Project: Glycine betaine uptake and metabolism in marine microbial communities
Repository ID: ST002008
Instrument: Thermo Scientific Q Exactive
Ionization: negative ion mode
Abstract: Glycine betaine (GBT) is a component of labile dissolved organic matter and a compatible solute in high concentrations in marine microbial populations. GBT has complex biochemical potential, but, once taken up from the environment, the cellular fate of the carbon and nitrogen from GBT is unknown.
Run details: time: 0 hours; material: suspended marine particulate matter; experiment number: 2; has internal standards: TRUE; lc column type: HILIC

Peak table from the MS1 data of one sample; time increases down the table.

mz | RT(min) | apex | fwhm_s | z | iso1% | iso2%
126.9971 | 7.50 | 5.9e5 | 10 | - | - | -
165.0186 | 7.50 | 4.0e5 | 64 | - | - | -
239.1400 | 7.50 | 1.1e5 | 26 | - | - | -
102.0549 | 7.50 | 8.8e4 | 6 | - | - | -
156.9423 | 7.52 | 1.6e5 | 23 | - | - | -
125.9938 | 7.53 | 1.4e5 | 17 | - | - | -
112.9981 | 7.53 | 1.1e5 | 18 | - | - | -
164.0345 | 7.55 | 1.8e5 | 23 | - | - | -
76.9688 | 7.55 | 1.6e5 | 40 | - | - | -
114.9351 | 7.58 | 4.1e5 | 6 | - | - | -
61.0045 | 7.59 | 1.9e5 | 10 | - | - | -
60.9738 | 7.59 | 1.7e5 | 7 | - | - | -
61.0089 | 7.59 | 1.6e5 | 7 | - | - | -
208.0612 | 7.59 | 9.7e4 | 8 | - | - | -
92.0242 | 7.61 | 4.0e5 | 11 | - | - | -
140.9646 | 7.61 | 1.8e5 | 23 | - | - | -
138.0663 | 7.61 | 1.6e5 | 8 | - | - | -
95.0240 | 7.61 | 1.4e5 | 26 | - | - | -
107.0240 | 7.61 | 1.3e5 | 17 | - | - | -
137.0346 | 7.61 | 1.1e5 | 6 | - | - | -
246.9301 | 7.63 | 2.0e5 | 16 | - | - | -
110.0348 | 7.63 | 1.9e5 | 13 | - | - | -
171.0668 | 7.64 | 6.4e5 | 4 | - | - | -
121.0509 | 7.64 | 5.4e5 | 5 | - | - | -
130.0400 | 7.64 | 4.6e5 | 5 | - | - | -
120.0557 | 7.64 | 4.5e5 | 9 | - | - | -
131.0353 | 7.64 | 4.5e5 | 5 | - | - | -
157.0512 | 7.64 | 4.5e5 | 5 | - | - | -
186.0780 | 7.64 | 4.5e5 | 8 | - | - | -
163.0617 | 7.64 | 4.4e5 | 8 | - | - | -
82.0286 | 7.64 | 4.3e5 | 11 | - | - | -
133.0510 | 7.64 | 3.9e5 | 5 | - | - | -
136.0506 | 7.64 | 3.9e5 | 8 | - | - | -
147.0667 | 7.64 | 3.9e5 | 6 | - | - | -
159.0668 | 7.64 | 3.9e5 | 5 | - | - | -
148.0507 | 7.64 | 3.8e5 | 6 | - | - | -
134.0350 | 7.64 | 3.5e5 | 8 | - | - | -
150.0665 | 7.64 | 3.4e5 | 8 | - | - | -
118.0400 | 7.64 | 3.2e5 | 7 | - | - | -
105.0447 | 7.64 | 3.1e5 | 7 | - | - | -
175.0619 | 7.64 | 3.1e5 | 7 | - | - | -
162.0665 | 7.64 | 2.6e5 | 5 | - | - | -
189.0775 | 7.64 | 2.6e5 | 5 | - | - | -
177.0774 | 7.64 | 2.5e5 | 8 | - | - | -
81.0446 | 7.64 | 2.4e5 | 10 | - | - | -
144.0558 | 7.64 | 2.3e5 | 7 | - | - | -
122.0349 | 7.64 | 2.2e5 | 9 | - | - | -
173.0825 | 7.64 | 2.2e5 | 6 | - | - | -
124.0506 | 7.64 | 1.9e5 | 11 | - | - | -
146.0714 | 7.64 | 1.7e5 | 5 | - | - | -
187.0619 | 7.64 | 1.5e5 | 7 | - | - | -
165.8937 | 7.67 | 1.3e5 | 5 | - | - | -
115.0390 | 7.67 | 1.3e5 | 13 | - | - | -
163.8958 | 7.69 | 1.2e5 | 4 | - | - | -
61.9981 | 7.73 | 2.1e5 | 16 | - | - | -
235.9112 | 7.73 | 9.0e4 | 5 | - | - | -
60.8697 | 7.75 | 6.4e5 | 4 | - | - | -
111.0553 | 7.75 | 1.3e5 | 4 | - | - | -
61.0270 | 7.76 | 3.2e5 | 51 | - | - | -
226.0542 | 7.76 | 2.9e5 | 21 | - | - | -
215.1285 | 7.78 | 1.4e5 | 16 | - | - | -
227.9953 | 7.84 | 1.8e5 | 39 | - | - | -
302.6826 | 7.87 | 2.8e5 | 44 | - | - | -
265.7375 | 7.87 | 1.5e5 | 23 | - | - | -
128.0343 | 7.88 | 4.6e5 | 26 | - | - | -
114.9351 | 7.88 | 4.3e5 | 16 | - | - | -
260.7408 | 7.88 | 3.8e5 | 24 | - | - | -
390.8217 | 7.88 | 3.2e5 | 26 | - | - | -
303.8868 | 7.88 | 2.4e5 | 28 | - | - | -
301.8888 | 7.88 | 2.0e5 | 11 | - | - | -
178.8475 | 7.88 | 1.1e5 | 5 | - | - | -
112.9845 | 7.88 | 1.1e5 | 10 | - | - | -
266.7346 | 7.90 | 4.9e5 | 16 | - | - | -
299.6853 | 7.90 | 4.1e5 | 40 | - | - | -
370.6476 | 7.90 | 2.8e5 | 13 | - | - | -
366.6480 | 7.90 | 2.8e5 | 22 | - | - | -
340.8475 | 7.91 | 3.8e5 | 9 | - | - | -
306.6783 | 7.91 | 2.9e5 | 46 | - | - | -
364.6487 | 7.91 | 2.6e5 | 20 | - | - | -
60.9668 | 7.91 | 1.7e5 | 30 | - | - | -
162.8402 | 7.93 | 4.8e5 | 13 | - | - | -
392.8196 | 7.93 | 3.8e5 | 28 | - | - | -
220.7667 | 7.93 | 2.1e5 | 16 | - | - | -
342.8454 | 7.93 | 2.0e5 | 8 | - | - | -
146.0238 | 7.93 | 1.3e5 | 34 | - | - | -
258.9235 | 7.93 | 1.1e5 | 10 | - | - | -
221.8955 | 7.95 | 4.3e5 | 17 | - | - | -
223.8935 | 7.95 | 2.3e5 | 17 | - | - | -
338.8496 | 7.95 | 1.5e5 | 10 | - | - | -
224.7626 | 7.96 | 2.8e5 | 28 | - | - | -
219.8976 | 7.96 | 2.3e5 | 21 | - | - | -
284.2680 | 7.96 | 1.4e5 | 22 | - | - | -
369.6466 | 7.96 | 8.5e4 | 9 | - | - | -
158.8442 | 7.98 | 4.4e5 | 12 | - | - | -
365.6497 | 7.98 | 2.3e5 | 17 | - | - | -
367.6483 | 7.98 | 2.2e5 | 17 | - | - | -
195.9972 | 7.98 | 1.4e5 | 11 | - | - | -
184.0853 | 7.98 | 1.4e5 | 14 | - | - | -
372.6475 | 7.98 | 1.1e5 | 10 | - | - | -
141.0005 | 7.99 | 1.0e5 | 8 | - | - | -
197.9953 | 7.99 | 9.4e4 | 6 | - | - | -
368.6480 | 8.01 | 2.8e5 | 18 | - | - | -
101.0233 | 8.02 | 9.1e4 | 7 | - | - | -
135.9441 | 8.04 | 5.6e5 | 4 | - | - | -
121.0509 | 8.04 | 5.3e5 | 6 | - | - | -
181.8416 | 8.04 | 3.8e5 | 4 | - | - | -
296.6886 | 8.04 | 3.3e5 | 10 | - | - | -
179.8436 | 8.04 | 3.2e5 | 22 | - | - | -
301.8888 | 8.04 | 2.6e5 | 11 | - | - | -
118.0400 | 8.04 | 2.6e5 | 10 | - | - | -
176.8491 | 8.04 | 2.3e5 | 18 | - | - | -
256.2363 | 8.04 | 2.0e5 | 10 | - | - | -
178.0715 | 8.04 | 1.9e5 | 15 | - | - | -
147.0668 | 8.04 | 1.9e5 | 7 | - | - | -
300.6843 | 8.04 | 1.8e5 | 29 | - | - | -
112.9981 | 8.04 | 1.7e5 | 5 | - | - | -
193.0501 | 8.04 | 1.7e5 | 29 | - | - | -
137.9396 | 8.04 | 1.6e5 | 6 | - | - | -
298.6864 | 8.05 | 2.5e5 | 23 | - | - | -
307.6777 | 8.05 | 2.2e5 | 29 | - | - | -
362.6505 | 8.05 | 1.7e5 | 22 | - | - | -
308.6764 | 8.05 | 1.5e5 | 42 | - | - | -
114.0186 | 8.05 | 1.4e5 | 18 | - | - | -
167.8508 | 8.07 | 4.5e5 | 36 | - | - | -
304.6805 | 8.07 | 4.1e5 | 60 | - | - | -
114.9352 | 8.07 | 3.7e5 | 16 | - | - | -
92.0242 | 8.08 | 5.8e5 | 4 | - | - | -
163.0616 | 8.08 | 4.9e5 | 6 | - | - | -
82.0399 | 8.08 | 4.8e5 | 9 | - | - | -
68.0130 | 8.08 | 4.0e5 | 15 | - | - | -
82.0286 | 8.08 | 3.8e5 | 10 | - | - | -
171.0668 | 8.08 | 3.8e5 | 11 | - | - | -
110.0349 | 8.08 | 3.7e5 | 3 | - | - | -
94.9127 | 8.08 | 3.6e5 | 6 | - | - | -
136.0507 | 8.08 | 3.6e5 | 15 | - | - | -
150.0664 | 8.08 | 3.2e5 | 8 | - | - | -
107.0240 | 8.08 | 2.9e5 | 4 | - | - | -
81.0446 | 8.08 | 2.9e5 | 17 | - | - | -
138.0663 | 8.08 | 2.7e5 | 11 | - | - | -
159.0669 | 8.08 | 2.7e5 | 6 | - | - | -
96.9105 | 8.08 | 2.6e5 | 14 | - | - | -
111.0553 | 8.08 | 2.3e5 | 14 | - | - | -
95.0239 | 8.08 | 2.2e5 | 8 | - | - | -
162.0666 | 8.08 | 2.1e5 | 8 | - | - | -
97.0396 | 8.08 | 1.7e5 | 10 | - | - | -
286.7313 | 8.08 | 1.7e5 | 36 | - | - | -
189.0775 | 8.08 | 1.5e5 | 8 | - | - | -
222.7646 | 8.10 | 3.9e5 | 35 | - | - | -
169.8489 | 8.12 | 5.3e5 | 56 | - | - | -
227.9924 | 8.12 | 1.8e5 | 20 | - | - | -
92.0494 | 8.13 | 1.5e5 | 6 | - | - | -
394.8175 | 8.13 | 1.1e5 | 9 | - | - | -
141.0005 | 8.15 | 8.9e4 | 6 | - | - | -
171.8470 | 8.18 | 1.9e5 | 49 | - | - | -
284.7333 | 8.19 | 1.5e5 | 44 | - | - | -
256.2365 | 8.21 | 1.6e5 | 30 | - | - | -
60.9668 | 8.22 | 2.1e5 | 9 | - | - | -
96.9687 | 8.24 | 1.2e5 | 8 | - | - | -
82.0286 | 8.25 | 3.4e5 | 10 | - | - | -
150.0665 | 8.25 | 2.9e5 | 9 | - | - | -
147.0668 | 8.25 | 2.2e5 | 8 | - | - | -
124.0506 | 8.25 | 2.1e5 | 20 | - | - | -
60.9784 | 8.25 | 2.1e5 | 6 | - | - | -
122.0349 | 8.25 | 1.9e5 | 8 | - | - | -
146.0715 | 8.25 | 1.9e5 | 9 | - | - | -
65.9972 | 8.25 | 1.7e5 | 9 | - | - | -
99.0188 | 8.25 | 1.6e5 | 12 | - | - | -
131.0834 | 8.25 | 1.2e5 | 15 | - | - | -
114.9351 | 8.27 | 4.0e5 | 8 | - | - | -
76.9688 | 8.27 | 1.4e5 | 13 | - | - | -
171.0669 | 8.29 | 3.9e5 | 9 | - | - | -
118.0400 | 8.29 | 3.8e5 | 6 | - | - | -
130.0401 | 8.29 | 3.4e5 | 9 | - | - | -
131.0354 | 8.29 | 3.0e5 | 10 | - | - | -
157.0512 | 8.29 | 2.9e5 | 11 | - | - | -
133.0509 | 8.29 | 2.5e5 | 9 | - | - | -
186.0780 | 8.29 | 2.4e5 | 9 | - | - | -
175.0619 | 8.29 | 1.9e5 | 6 | - | - | -
61.9984 | 8.29 | 1.7e5 | 10 | - | - | -
151.0618 | 8.29 | 1.5e5 | 22 | - | - | -
87.0076 | 8.30 | 8.0e4 | 7 | - | - | -
60.8697 | 8.32 | 5.3e5 | 6 | - | - | -
61.0169 | 8.32 | 3.2e5 | 9 | - | - | -
227.9886 | 8.32 | 2.2e5 | 45 | - | - | -
61.0098 | 8.32 | 1.7e5 | 27 | - | - | -
61.0040 | 8.33 | 1.6e5 | 7 | - | - | -
303.8869 | 8.35 | 1.6e5 | 10 | - | - | -
118.9103 | 8.35 | 1.4e5 | 15 | - | - | -
284.2680 | 8.35 | 1.2e5 | 12 | - | - | -
112.9846 | 8.35 | 9.1e4 | 11 | - | - | -
140.9645 | 8.37 | 1.4e5 | 7 | - | - | -
92.0494 | 8.37 | 1.2e5 | 9 | - | - | -
300.6849 | 8.46 | 1.2e5 | 9 | - | - | -
122.9665 | 8.46 | 9.7e4 | 6 | - | - | -
214.0804 | 8.48 | 1.9e5 | 68 | - | - | -
81.0446 | 8.49 | 2.3e5 | 9 | - | - | -
215.1286 | 8.49 | 1.8e5 | 12 | - | - | -
110.0348 | 8.49 | 8.8e4 | 4 | - | - | -
61.0359 | 8.51 | 3.6e5 | 27 | - | - | -
148.0508 | 8.51 | 1.8e5 | 6 | - | - | -
141.0005 | 8.51 | 1.1e5 | 16 | - | - | -
101.0233 | 8.51 | 8.1e4 | 15 | - | - | -
114.9352 | 8.53 | 3.4e5 | 9 | - | - | -
60.9786 | 8.53 | 2.9e5 | 6 | - | - | -
61.0049 | 8.53 | 1.7e5 | 4 | - | - | -
137.9396 | 8.53 | 8.9e4 | 6 | - | - | -
222.9147 | 8.54 | 1.4e5 | 20 | - | - | -
156.9423 | 8.56 | 2.2e5 | 21 | - | - | -
165.8937 | 8.56 | 1.8e5 | 9 | - | - | -
60.9739 | 8.56 | 1.7e5 | 12 | - | - | -
61.0097 | 8.56 | 1.4e5 | 9 | - | - | -
184.0067 | 8.58 | 1.7e5 | 34 | - | - | -
60.9744 | 8.58 | 1.4e5 | 9 | - | - | -
246.9300 | 8.58 | 1.4e5 | 13 | - | - | -
180.9575 | 8.59 | 2.6e5 | 17 | - | - | -
114.9351 | 8.61 | 3.4e5 | 7 | - | - | -
82.0286 | 8.61 | 2.3e5 | 12 | - | - | -
81.0446 | 8.61 | 2.0e5 | 6 | - | - | -
162.9593 | 8.61 | 1.4e5 | 19 | - | - | -
114.0185 | 8.61 | 1.1e5 | 8 | - | - | -
91.0290 | 8.62 | 5.5e5 | 6 | - | - | -
145.0510 | 8.62 | 5.2e5 | 6 | - | - | -
92.0242 | 8.62 | 5.0e5 | 4 | - | - | -
82.0399 | 8.62 | 3.9e5 | 9 | - | - | -
163.0617 | 8.62 | 3.6e5 | 11 | - | - | -
150.0664 | 8.62 | 3.1e5 | 5 | - | - | -
136.0506 | 8.62 | 3.0e5 | 4 | - | - | -
159.0667 | 8.62 | 2.3e5 | 10 | - | - | -
95.0239 | 8.62 | 2.0e5 | 6 | - | - | -
122.0348 | 8.62 | 1.9e5 | 13 | - | - | -
61.9981 | 8.62 | 1.9e5 | 9 | - | - | -
102.0550 | 8.62 | 1.5e5 | 11 | - | - | -
110.0348 | 8.62 | 1.4e5 | 8 | - | - | -
122.9664 | 8.62 | 1.2e5 | 9 | - | - | -
118.0400 | 8.64 | 5.0e5 | 10 | - | - | -
121.0509 | 8.64 | 4.9e5 | 11 | - | - | -
130.0401 | 8.64 | 4.9e5 | 4 | - | - | -
120.0556 | 8.64 | 4.7e5 | 6 | - | - | -
131.0353 | 8.64 | 4.5e5 | 5 | - | - | -
157.0511 | 8.64 | 4.4e5 | 4 | - | - | -
133.0510 | 8.64 | 4.3e5 | 5 | - | - | -
171.0668 | 8.64 | 3.8e5 | 12 | - | - | -
105.0447 | 8.64 | 3.4e5 | 7 | - | - | -
148.0507 | 8.64 | 3.0e5 | 11 | - | - | -
186.0779 | 8.64 | 3.0e5 | 12 | - | - | -
134.0350 | 8.64 | 2.7e5 | 9 | - | - | -
86.0236 | 8.64 | 2.3e5 | 44 | - | - | -
61.0169 | 8.64 | 1.9e5 | 7 | - | - | -
74.9926 | 8.66 | 6.7e5 | 44 | - | - | -
178.8435 | 8.67 | 6.5e5 | 3 | - | - | -
140.9646 | 8.67 | 1.8e5 | 19 | - | - | -
148.9611 | 8.67 | 1.2e5 | 16 | - | - | -
114.9352 | 8.69 | 2.8e5 | 37 | - | - | -
172.0235 | 8.69 | 1.9e5 | 9 | - | - | -
133.0146 | 8.69 | 1.4e5 | 12 | - | - | -
60.9785 | 8.70 | 2.1e5 | 15 | - | - | -
227.9896 | 8.70 | 1.8e5 | 33 | - | - | -
146.0239 | 8.70 | 8.5e4 | 8 | - | - | -
60.9796 | 8.72 | 3.1e5 | 16 | - | - | -
103.9978 | 8.73 | 2.0e5 | 30 | - | - | -
136.0120 | 8.73 | 1.4e5 | 10 | - | - | -
123.9010 | 8.75 | 4.2e5 | 15 | - | - | -
346.8720 | 8.75 | 2.3e5 | 9 | - | - | -
175.0618 | 8.75 | 1.8e5 | 4 | - | - | -
136.8906 | 8.77 | 3.9e5 | 5 | - | - | -
138.8744 | 8.77 | 1.2e5 | 7 | - | - | -
125.8990 | 8.78 | 2.1e5 | 11 | - | - | -
348.8697 | 8.78 | 1.5e5 | 14 | - | - | -
61.0089 | 8.80 | 1.7e5 | 8 | - | - | -
119.9459 | 8.80 | 1.5e5 | 11 | - | - | -
74.9607 | 8.80 | 1.1e5 | 9 | - | - | -
76.9902 | 8.80 | 1.1e5 | 14 | - | - | -
173.8281 | 8.81 | 1.4e5 | 12 | - | - | -
162.0666 | 8.81 | 1.2e5 | 11 | - | - | -
132.8992 | 8.84 | 1.5e5 | 34 | - | - | -
293.1762 | 8.84 | 1.4e5 | 27 | - | - | -
92.0494 | 8.84 | 1.1e5 | 22 | - | - | -
172.8296 | 8.86 | 2.1e5 | 12 | - | - | -
159.0668 | 8.86 | 1.7e5 | 6 | - | - | -
147.0667 | 8.86 | 1.4e5 | 11 | - | - | -
168.8356 | 8.88 | 2.2e5 | 22 | - | - | -
227.9857 | 8.88 | 1.6e5 | 30 | - | - | -
170.8326 | 8.89 | 3.7e5 | 11 | - | - | -
303.9334 | 8.89 | 1.0e5 | 6 | - | - | -
171.8307 | 8.91 | 4.2e5 | 19 | - | - | -
76.9688 | 8.91 | 1.2e5 | 24 | - | - | -
146.0238 | 8.92 | 1.1e5 | 11 | - | - | -
184.9267 | 8.92 | 1.1e5 | 10 | - | - | -
195.8106 | 8.92 | 1.0e5 | 10 | - | - | -
284.2679 | 8.92 | 8.9e4 | 8 | - | - | -
177.8594 | 8.94 | 1.5e5 | 34 | - | - | -
101.0233 | 8.96 | 7.6e4 | 10 | - | - | -
164.8387 | 8.97 | 1.9e5 | 19 | - | - | -
152.8829 | 8.97 | 1.8e5 | 28 | - | - | -
85.0283 | 8.97 | 9.5e4 | 15 | - | - | -
135.8938 | 8.99 | 2.3e5 | 36 | - | - | -
182.8610 | 8.99 | 1.0e5 | 31 | - | - | -
180.8590 | 9.00 | 2.1e5 | 44 | - | - | -
162.8417 | 9.00 | 1.6e5 | 22 | - | - | -
65.0134 | 9.02 | 2.8e5 | 6 | - | - | -
346.8913 | 9.02 | 9.3e4 | 10 | - | - | -
166.8351 | 9.02 | 8.7e4 | 5 | - | - | -
208.0611 | 9.02 | 6.1e4 | 9 | - | - | -
159.9047 | 9.04 | 2.4e5 | 23 | - | - | -
61.9982 | 9.04 | 1.4e5 | 4 | - | - | -
257.9393 | 9.05 | 1.7e5 | 40 | - | - | -
182.9296 | 9.05 | 1.6e5 | 18 | - | - | -
60.9801 | 9.05 | 1.5e5 | 16 | - | - | -
198.0781 | 9.05 | 1.3e5 | 10 | - | - | -
152.0286 | 9.05 | 1.3e5 | 21 | - | - | -
289.0699 | 9.07 | 1.5e5 | 11 | - | - | -
270.7982 | 9.07 | 1.3e5 | 16 | - | - | -
246.8066 | 9.07 | 1.2e5 | 18 | - | - | -
346.8720 | 9.07 | 8.5e4 | 6 | - | - | -
248.8038 | 9.10 | 8.2e4 | 10 | - | - | -
61.0018 | 9.11 | 4.9e5 | 8 | - | - | -
150.8857 | 9.11 | 1.7e5 | 28 | - | - | -
178.8583 | 9.11 | 1.5e5 | 43 | - | - | -
61.0054 | 9.11 | 1.5e5 | 37 | - | - | -
114.9192 | 9.13 | 1.3e5 | 29 | - | - | -
182.8561 | 9.13 | 7.5e4 | 28 | - | - | -
256.2364 | 9.15 | 1.0e5 | 13 | - | - | -
137.9396 | 9.15 | 7.4e4 | 19 | - | - | -
195.8105 | 9.15 | 7.2e4 | 12 | - | - | -
173.8280 | 9.15 | 7.0e4 | 7 | - | - | -
61.0360 | 9.16 | 1.7e5 | 27 | - | - | -
288.8773 | 9.16 | 1.4e5 | 53 | - | - | -
208.9344 | 9.16 | 1.1e5 | 29 | - | - | -
201.1128 | 9.18 | 2.3e5 | 12 | - | - | -
204.8250 | 9.18 | 1.9e5 | 19 | - | - | -
174.8603 | 9.18 | 1.5e5 | 27 | - | - | -
268.8014 | 9.18 | 1.3e5 | 25 | - | - | -
260.7872 | 9.18 | 1.1e5 | 20 | - | - | -
266.8039 | 9.18 | 1.0e5 | 14 | - | - | -
206.8220 | 9.18 | 9.2e4 | 26 | - | - | -
61.0169 | 9.19 | 2.4e5 | 17 | - | - | -
262.7842 | 9.19 | 2.0e5 | 16 | - | - | -
188.8473 | 9.19 | 1.4e5 | 10 | - | - | -
188.0924 | 9.19 | 1.1e5 | 22 | - | - | -
179.8597 | 9.19 | 8.9e4 | 44 | - | - | -
137.8909 | 9.19 | 8.8e4 | 7 | - | - | -
214.9448 | 9.19 | 8.3e4 | 15 | - | - | -
90.9702 | 9.21 | 2.6e5 | 19 | - | - | -
65.0134 | 9.21 | 2.2e5 | 9 | - | - | -
212.9478 | 9.21 | 1.6e5 | 22 | - | - | -
202.8279 | 9.21 | 1.4e5 | 27 | - | - | -
264.7813 | 9.21 | 1.4e5 | 8 | - | - | -
150.0665 | 9.21 | 1.2e5 | 8 | - | - | -
122.0348 | 9.21 | 9.4e4 | 8 | - | - | -
96.9210 | 9.23 | 2.9e5 | 51 | - | - | -
129.0911 | 9.23 | 1.0e5 | 42 | - | - | -
198.0781 | 9.23 | 7.8e4 | 33 | - | - | -
154.8800 | 9.24 | 7.5e4 | 8 | - | - | -
114.0185 | 9.26 | 8.8e4 | 14 | - | - | -
208.0611 | 9.26 | 7.9e4 | 12 | - | - | -
147.0667 | 9.26 | 7.3e4 | 6 | - | - | -
186.8502 | 9.26 | 6.3e4 | 11 | - | - | -
210.8420 | 9.27 | 9.4e4 | 15 | - | - | -
286.8803 | 9.30 | 1.6e5 | 57 | - | - | -
156.9969 | 9.30 | 9.5e4 | 18 | - | - | -
137.8909 | 9.30 | 8.3e4 | 7 | - | - | -
74.9390 | 9.32 | 6.6e4 | 5 | - | - | -
60.9675 | 9.34 | 1.6e5 | 8 | - | - | -
199.1698 | 9.34 | 6.2e4 | 19 | - | - | -
60.9667 | 9.35 | 2.1e5 | 6 | - | - | -
92.0494 | 9.35 | 7.6e4 | 8 | - | - | -
60.8697 | 9.37 | 3.8e5 | 4 | - | - | -
147.0667 | 9.37 | 1.4e5 | 20 | - | - | -
111.0553 | 9.37 | 6.3e4 | 12 | - | - | -
346.8717 | 9.38 | 7.8e4 | 10 | - | - | -
246.0573 | 9.40 | 2.2e5 | 53 | - | - | -
149.0457 | 9.40 | 6.8e4 | 20 | - | - | -
76.9688 | 9.40 | 6.4e4 | 13 | - | - | -
152.0344 | 9.40 | 5.2e4 | 10 | - | - | -
60.9831 | 9.41 | 6.3e5 | 14 | - | - | -
173.0813 | 9.41 | 2.2e5 | 13 | - | - | -
136.8799 | 9.41 | 5.1e4 | 9 | - | - | -
169.0975 | 9.43 | 5.8e4 | 8 | - | - | -
208.9023 | 9.46 | 1.0e5 | 50 | - | - | -
318.0613 | 9.46 | 5.2e4 | 5 | - | - | -
90.0086 | 9.49 | 1.1e5 | 9 | - | - | -
146.0715 | 9.49 | 7.7e4 | 22 | - | - | -
125.8991 | 9.49 | 5.0e4 | 7 | - | - | -
196.0643 | 9.51 | 8.5e4 | 37 | - | - | -
138.8591 | 9.51 | 6.7e4 | 12 | - | - | -
124.1208 | 9.51 | 5.9e4 | 7 | - | - | -
158.9082 | 9.51 | 5.9e4 | 6 | - | - | -
115.0026 | 9.52 | 6.1e5 | 20 | - | - | -
248.0533 | 9.52 | 9.8e4 | 54 | - | - | -
197.8075 | 9.54 | 2.1e5 | 7 | - | - | -
195.8105 | 9.54 | 1.9e5 | 4 | - | - | -
108.0192 | 9.54 | 6.6e4 | 12 | - | - | -
172.0622 | 9.54 | 6.1e4 | 25 | - | - | -
60.9668 | 9.55 | 1.2e5 | 8 | - | - | -
412.1479 | 9.57 | 1.1e5 | 13 | - | - | -
144.0558 | 9.58 | 8.4e4 | 11 | - | - | -
61.0274 | 9.58 | 7.6e4 | 5 | - | - | -
173.0462 | 9.58 | 4.6e4 | 8 | - | - | -
127.0754 | 9.60 | 1.9e5 | 11 | - | - | -
217.1079 | 9.60 | 1.3e5 | 9 | - | - | -
